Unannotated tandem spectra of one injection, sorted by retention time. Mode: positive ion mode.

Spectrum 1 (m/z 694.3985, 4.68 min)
74.0983 14
184.0734 1
579.5333 10
621.3114 5
694.3986 100

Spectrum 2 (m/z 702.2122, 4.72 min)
207.0327 3
223.0630 11
266.9982 9
281.0515 15
297.0822 8
341.0188 22
355.0698 52
371.1014 49
429.0876 40
445.1201 36
643.2903 5
644.2975 9
667.1747 12
702.2130 100

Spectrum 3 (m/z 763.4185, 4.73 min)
143.1172 56
143.1539 100
184.0730 5
466.2889 2
616.1804 10
621.3129 9
643.2948 6
703.2991 38
703.4180 3
704.2863 3
719.3337 2
722.2532 9
728.1426 3
746.5394 2

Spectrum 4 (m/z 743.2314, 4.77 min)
59.0631 100
123.0930 44
184.0740 55
185.0705 22
431.1753 34
559.4703 23
619.2889 32
621.4341 24
623.4382 71
681.2309 47
681.2939 34
683.1826 21
683.3472 30
683.5006 43

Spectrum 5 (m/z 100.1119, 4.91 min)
53.0413 4
55.0580 100
83.0879 84
100.1146 81

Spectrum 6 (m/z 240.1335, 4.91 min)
84.0845 7
85.0409 27
124.0781 2
127.0865 57
139.0856 3
149.0214 2
157.0990 4
164.0776 2
180.9789 5
195.1229 3
198.0908 10
198.1260 11
223.1193 2
240.1371 100

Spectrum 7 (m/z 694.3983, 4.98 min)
74.0978 7
407.2597 1
579.5339 64
694.3961 100

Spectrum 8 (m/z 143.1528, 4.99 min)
59.0629 14
60.0471 3
84.0825 10
85.0680 1
101.0336 1
101.1085 28
101.9482 1
102.0926 12
143.1554 100

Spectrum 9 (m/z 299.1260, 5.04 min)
96.9528 22
130.9385 83
153.0149 10
156.1058 6
187.0000 100
211.1189 9
212.1356 22
212.1517 9
225.0938 10
226.1574 18
243.0624 50
254.1138 8
271.1440 19
281.2450 8

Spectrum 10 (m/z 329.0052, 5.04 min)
80.9751 7
98.9847 73
165.0454 5
174.9924 39
176.9800 4
176.9920 15
251.0017 17
252.9953 43
270.1488 8
329.0086 100

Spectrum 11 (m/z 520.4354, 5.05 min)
88.0770 11
88.1126 71
89.0605 3
100.1143 8
102.1290 3
133.0903 5
385.3025 7
386.3130 3
391.2052 3
433.1490 8
460.3800 8
503.2276 5
503.3157 22
520.4292 100

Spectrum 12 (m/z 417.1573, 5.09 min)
118.9227 5
147.1164 5
162.9476 17
223.0499 8
271.2016 4
279.1211 6
335.1271 5
335.1717 5
348.2425 24
357.2482 100
386.7655 6
387.2651 8
390.1632 7
417.1589 96

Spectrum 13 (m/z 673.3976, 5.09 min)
100.1101 21
165.0992 18
184.0723 100
548.0143 16
655.5132 27
673.3907 27

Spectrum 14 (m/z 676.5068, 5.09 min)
86.0973 2
124.9998 6
184.0727 100
185.0755 43
658.5357 10
674.3861 4

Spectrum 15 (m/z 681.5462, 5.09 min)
468.4808 2
474.4662 1
492.4665 1
492.4856 1
498.4878 14
509.1855 2
565.2523 2
621.3089 11
622.4781 31
639.3204 1
681.5518 100

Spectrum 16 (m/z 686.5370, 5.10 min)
184.0730 34
474.4695 3
492.4784 2
514.4595 19
638.4484 32
675.5435 100
686.5302 36

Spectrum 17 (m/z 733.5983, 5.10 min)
184.0734 28
675.5433 100
733.5947 19

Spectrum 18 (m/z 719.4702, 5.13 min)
184.0734 51
219.1741 100
496.2812 13
514.4625 2
616.4048 30
646.3979 4
660.4307 5
675.5416 13
681.5552 3
683.5305 3
697.5201 6
701.5420 2
702.4465 98
719.4791 85

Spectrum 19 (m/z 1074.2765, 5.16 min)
638.4413 5
697.5259 54
698.5311 11
699.5187 5
774.4960 3
1013.7396 6
1014.3585 3
1014.4069 5
1014.4978 3
1032.9858 3
1038.4047 3
1043.2805 13
1044.0977 3
1074.2693 100

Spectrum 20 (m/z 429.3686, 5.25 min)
137.0992 15
162.9455 1
165.0926 60
177.0939 3
177.1249 4
179.1093 3
191.1007 4
205.1268 3
309.0470 2
370.2565 26
383.3312 15
411.3326 4
429.3694 100

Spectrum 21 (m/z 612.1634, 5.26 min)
73.0463 4
207.0311 10
223.0624 19
267.0035 10
281.0520 72
297.0802 41
299.0594 10
355.0695 71
371.1051 6
373.0795 6
415.0460 4
487.0485 5
595.1373 15
612.1653 100

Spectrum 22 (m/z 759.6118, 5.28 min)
184.0735 25
701.5598 100
759.6021 24

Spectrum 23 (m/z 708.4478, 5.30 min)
88.1136 10
495.4982 1
524.5045 1
525.5076 4
621.3453 25
648.4915 1
649.5024 9
708.4520 100

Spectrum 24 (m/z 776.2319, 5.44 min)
223.0632 8
266.9995 7
281.0507 22
297.0821 9
341.0177 18
355.0695 47
371.1010 52
415.0364 4
429.0876 26
445.1190 30
503.1068 20
519.1379 8
741.1921 21
776.2294 100

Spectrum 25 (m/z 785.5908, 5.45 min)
184.0728 19
310.3099 4
361.2781 2
626.5194 1
727.5737 63
767.5502 2
768.5475 5
785.5801 100

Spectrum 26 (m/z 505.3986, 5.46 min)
59.0635 54
109.0991 1
219.1727 7
470.3801 9
505.3987 100

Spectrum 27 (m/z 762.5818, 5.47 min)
184.0740 22
621.4768 4
689.5544 5
704.5224 100

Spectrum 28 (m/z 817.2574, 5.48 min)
59.0630 8
179.1065 11
184.0733 5
219.1759 21
470.2224 6
582.3500 6
632.3288 5
688.3591 3
730.5219 4
744.4614 3
759.5694 15
800.5088 15
800.5364 4
817.2562 100

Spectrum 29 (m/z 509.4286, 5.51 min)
59.0622 30
100.1145 1
123.1140 1
153.1006 2
179.1035 2
293.2052 6
451.3728 8
451.3923 9
451.4078 4
509.4319 100

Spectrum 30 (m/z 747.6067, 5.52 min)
184.0731 38
491.3586 1
689.5565 59
729.5911 4
747.6011 100

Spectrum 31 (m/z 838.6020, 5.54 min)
184.0732 10
753.5141 3
755.5296 2
780.5505 100
820.6136 2
838.6049 37

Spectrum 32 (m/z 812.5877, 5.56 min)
184.0729 15
627.5270 2
754.5365 100
812.5960 44

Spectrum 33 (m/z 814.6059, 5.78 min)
184.0731 13
756.5518 100
814.6033 22

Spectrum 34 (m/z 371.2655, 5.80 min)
86.1005 2
95.0874 1
118.9192 6
129.0543 3
136.9289 2
162.9461 27
222.0185 6
252.1510 2
264.2685 15
274.2530 1
294.1995 4
356.2550 1
362.2621 22
371.2681 100

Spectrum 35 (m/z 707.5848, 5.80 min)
184.0733 17
185.0770 10
186.0774 12
187.0804 3
188.0811 1
689.5740 2
705.3181 1
707.5857 100

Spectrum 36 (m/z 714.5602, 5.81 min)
184.0731 32
520.5059 3
542.4888 19
573.4911 19
666.4804 41
703.5719 100
704.5819 3

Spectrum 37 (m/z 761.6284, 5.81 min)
184.0735 24
703.5750 100
761.6229 19

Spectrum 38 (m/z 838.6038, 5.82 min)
184.0731 11
780.5534 100
838.6066 21

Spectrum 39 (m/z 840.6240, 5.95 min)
184.0737 11
782.5671 100
840.6156 25

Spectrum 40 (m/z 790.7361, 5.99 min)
184.0733 58
369.3507 100
386.3840 4
404.3884 45
604.5422 6
605.5413 8
607.4749 14
649.5195 34
703.5772 4
731.4575 17
732.5493 47
751.5812 7
752.5706 9
782.5784 14

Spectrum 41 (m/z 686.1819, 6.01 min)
207.0300 5
223.0616 11
266.9992 6
281.0516 25
297.0811 12
341.0199 4
355.0703 57
371.1024 35
373.0833 5
429.0879 13
445.1117 1
447.0998 3
669.1559 2
686.1829 100

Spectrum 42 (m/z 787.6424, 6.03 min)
184.0728 35
185.0762 2
727.5729 5
728.4807 3
729.5889 100

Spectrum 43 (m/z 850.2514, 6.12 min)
223.0644 3
266.9989 3
281.0512 8
297.0828 3
341.0159 7
355.0701 31
371.0999 21
429.0891 12
445.1207 13
503.1057 6
577.1221 3
806.5624 4
815.2117 11
850.2471 100

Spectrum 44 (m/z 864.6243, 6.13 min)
184.0735 10
806.5676 100
864.6208 18

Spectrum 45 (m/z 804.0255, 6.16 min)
146.9799 2
184.0736 74
185.0757 6
489.2438 3
599.4977 3
621.4831 50
623.5057 3
745.4772 38
758.5569 7
758.5795 9
782.5678 98
783.5709 100
784.5798 48

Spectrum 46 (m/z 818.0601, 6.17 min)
184.0720 33
185.0742 5
718.5931 2
758.5622 10
759.5759 100
760.5435 3
760.5818 12
782.5778 7
783.5790 4
784.5673 8
785.5665 6
818.0612 2

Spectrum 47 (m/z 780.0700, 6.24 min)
146.9805 2
184.0726 46
185.0761 6
575.5021 5
597.4822 18
721.4788 25
758.5684 63
759.5721 100
760.5754 51

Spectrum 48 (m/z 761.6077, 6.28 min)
125.0000 4
184.0733 100
185.0766 52
186.0779 41
187.0799 6
759.1476 6

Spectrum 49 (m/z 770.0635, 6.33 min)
184.0735 61
502.3328 7
575.5040 6
579.5335 16
580.5389 100
581.5396 24
597.4838 13
598.4831 9
721.4794 15
722.4892 15
752.5663 5
758.5696 97
759.5733 89
770.0558 44

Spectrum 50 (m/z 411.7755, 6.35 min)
86.0974 3
125.0026 3
162.9468 5
163.0126 5
319.1959 100
320.1930 6
321.2100 19
337.2185 4
344.1906 6

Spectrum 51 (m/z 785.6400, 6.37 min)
86.0982 4
125.0002 9
184.0726 100
184.9609 2
185.0751 42
522.3552 2
523.3575 4
783.0796 16

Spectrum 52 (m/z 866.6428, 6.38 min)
184.0735 10
808.5833 100
866.6317 29

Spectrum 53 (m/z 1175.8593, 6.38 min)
184.0722 11
758.5788 23
759.5778 25
780.5586 12
781.5452 14
782.5585 16
784.5875 84
785.5892 54
806.5687 18
807.5577 12
807.5793 24
808.5828 52
809.5920 14
1175.8485 100

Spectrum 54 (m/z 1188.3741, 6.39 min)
184.0746 14
624.5012 4
780.5574 4
781.5792 9
782.5737 6
784.5858 100
785.5920 34
786.5925 15
806.5659 53
807.5717 56
808.5859 44
809.5758 4
809.6021 4
1188.3599 83

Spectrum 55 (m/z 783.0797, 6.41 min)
124.9998 3
184.0733 100
185.0759 4
758.5704 7
759.5735 5
780.5503 7
781.5537 6

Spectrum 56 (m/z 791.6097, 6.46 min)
184.0733 100
185.0762 14
551.3331 3
605.5516 8
606.5548 72
650.5236 17

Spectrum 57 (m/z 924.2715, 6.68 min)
221.0846 1
223.0645 2
266.9984 2
281.0504 6
297.0831 2
341.0188 8
355.0701 23
371.1001 22
429.0884 18
445.1183 14
503.1103 2
519.1351 3
889.2313 13
924.2656 100

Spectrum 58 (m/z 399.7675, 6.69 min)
86.0959 2
124.9993 2
162.9462 2
163.0130 3
166.0638 2
295.1932 14
321.2106 100
399.7708 40

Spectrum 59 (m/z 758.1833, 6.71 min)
184.0731 100
185.0757 3
756.1450 2

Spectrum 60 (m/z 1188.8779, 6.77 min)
184.0730 6
723.5018 3
724.5134 3
760.5837 38
761.5873 19
782.5662 49
783.5664 28
797.5108 3
834.5992 18
835.6044 14
856.5813 37
857.5838 23
858.5986 3
1188.8671 100

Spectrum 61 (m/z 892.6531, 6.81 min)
184.0730 9
526.3395 3
608.3275 2
650.6373 2
651.5366 2
652.5402 11
761.5737 3
792.5428 4
793.5492 10
794.6671 3
810.5901 2
812.6913 2
832.5735 4
834.6050 100

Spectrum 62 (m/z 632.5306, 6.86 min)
95.0873 2
121.0992 2
163.1473 3
173.1374 2
243.2106 3
261.2225 6
333.2437 3
335.2593 47
337.2748 57
339.3004 2
531.3850 3
597.4875 39
615.4986 72
632.5267 100

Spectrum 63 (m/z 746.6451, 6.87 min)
184.0729 100
185.0758 14
603.5348 6
604.5370 11
605.5401 81
728.6141 4

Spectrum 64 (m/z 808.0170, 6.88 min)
184.0727 53
185.0748 6
604.5250 3
625.5195 8
749.5081 10
786.5995 67
787.6029 100
788.6050 43

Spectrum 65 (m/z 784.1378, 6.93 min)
184.0730 100
185.0756 4

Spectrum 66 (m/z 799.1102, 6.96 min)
184.0724 100
185.0757 16
502.3346 5
626.5202 6
627.5340 11
749.5070 5
750.5157 9
751.5157 7
786.6048 40
787.6035 56
788.6044 49
789.5812 5
789.6150 14
794.6059 10

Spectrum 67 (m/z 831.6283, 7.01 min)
184.0733 65
185.0773 18
603.5347 21
648.5193 9
648.5655 21
744.5403 6
744.5908 100
758.5671 7
772.5081 8
772.5559 51
773.5729 7
773.6125 8
786.6113 8
787.5927 11

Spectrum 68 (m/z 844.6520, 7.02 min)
184.0729 11
786.5997 100
844.6485 24

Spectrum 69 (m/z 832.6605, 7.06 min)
184.0733 26
627.5366 3
649.5189 49
745.5948 12
773.5088 58
774.6019 100

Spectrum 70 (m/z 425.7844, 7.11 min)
163.0172 3
323.2293 4
345.2112 100
425.7879 28

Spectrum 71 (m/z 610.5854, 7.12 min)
59.0626 14
264.2697 4
311.2558 4
312.2647 3
313.2631 3
337.2737 3
338.2791 6
339.2773 3
340.2965 4
534.5309 3
575.4913 39
593.4908 6
593.5059 4
610.5853 100

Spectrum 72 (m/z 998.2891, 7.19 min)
266.9978 2
281.0502 6
297.0829 1
341.0158 6
355.0688 17
371.1007 17
415.0393 1
429.0865 12
445.1194 11
503.1047 6
519.1350 3
947.1977 1
963.2553 11
998.2848 100

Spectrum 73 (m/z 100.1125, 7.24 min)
53.0431 5
54.8916 3
55.0576 100
58.0674 2
83.0875 80
100.1138 87

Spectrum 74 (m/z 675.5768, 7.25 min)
59.0647 43
184.0751 100

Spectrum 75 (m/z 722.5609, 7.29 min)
579.5327 11
580.5372 17
581.5413 100
722.5605 73

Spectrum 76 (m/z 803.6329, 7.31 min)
184.0736 14
185.0758 2
579.5298 12
662.5565 3
745.6035 6
759.5271 2
759.6002 2
772.6015 2
788.6100 14
789.6205 5
795.6268 3
796.6242 12
797.6143 2
803.6297 100

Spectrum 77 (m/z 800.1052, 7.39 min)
184.0733 100
185.0757 4
504.3466 5
506.3633 4
605.5444 3
606.5636 3
627.5334 9
628.5426 7
751.5262 12
752.5284 11
788.6168 100
789.6205 87
790.6222 4
800.1059 66

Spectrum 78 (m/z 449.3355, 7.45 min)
59.0633 25
162.9456 7
222.0217 4
250.2513 5
350.3436 4
410.3064 17
419.3121 100
419.8054 4
449.3388 52

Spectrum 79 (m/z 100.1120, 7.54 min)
53.0421 4
55.0577 100
58.0663 2
83.0878 69
100.1140 75

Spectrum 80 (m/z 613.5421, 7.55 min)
313.2753 5
314.2769 18
315.2818 25
316.2799 13
337.2779 10
338.2815 13
339.2820 31
340.2929 16
341.2953 7
568.5718 22
576.5056 6
578.5131 100
596.5140 5
613.5504 97

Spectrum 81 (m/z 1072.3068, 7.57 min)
221.0844 2
266.9990 2
281.0520 7
297.0838 2
341.0185 6
355.0710 24
371.1023 25
429.0904 17
445.1218 18
503.1081 9
519.1401 4
577.1255 3
1037.2694 20
1072.3076 100

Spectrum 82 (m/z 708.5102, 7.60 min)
383.1418 2
439.2006 3
495.2633 13
551.3288 20
607.3897 30
663.4521 66
667.2316 9
708.5123 100

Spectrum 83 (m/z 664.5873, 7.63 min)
281.2945 2
282.2803 2
299.3069 2
309.3269 1
310.3114 2
327.3400 2
496.2724 4
551.3350 1
552.3336 4
565.5654 31
608.3954 4
629.5329 3
646.6106 2
664.5856 100

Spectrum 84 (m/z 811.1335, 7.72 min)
184.0729 37
626.5792 17
627.5846 65
750.5760 18
751.5786 100
752.5948 4
776.5726 3
786.6138 3
787.6733 14
808.5884 9
808.6436 4

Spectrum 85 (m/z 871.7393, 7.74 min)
184.0732 15
813.6833 100
871.7368 17

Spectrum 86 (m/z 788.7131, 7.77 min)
125.0000 5
184.0729 100
185.0759 38
770.6595 16
786.1511 7

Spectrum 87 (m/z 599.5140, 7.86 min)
59.0633 17
231.0968 1
564.5081 5
597.6186 3
599.5159 100

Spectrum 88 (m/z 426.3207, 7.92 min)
100.1138 5
118.9217 1
136.9312 2
162.9471 11
184.0729 1
222.0185 4
262.2530 7
264.2677 4
307.2069 1
406.3307 2
409.2190 1
417.3171 15
417.3407 1
426.3204 100

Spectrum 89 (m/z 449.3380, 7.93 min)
59.0631 52
84.0788 2
324.1867 4
350.3513 11
366.2059 5
410.3239 5
419.3232 28
419.8083 6
428.8073 1
449.3355 100

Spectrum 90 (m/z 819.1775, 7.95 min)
184.0737 88
185.0756 17
760.5887 28
761.5960 24
764.5925 15
765.5984 16
777.5851 24
790.6236 16
800.6635 18
801.6783 97
802.6857 65
809.6551 16
813.6857 73
814.6824 100

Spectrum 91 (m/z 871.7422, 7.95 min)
184.0738 15
812.5683 3
813.6836 100
871.7322 24

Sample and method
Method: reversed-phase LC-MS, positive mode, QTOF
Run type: pooled QC
Title: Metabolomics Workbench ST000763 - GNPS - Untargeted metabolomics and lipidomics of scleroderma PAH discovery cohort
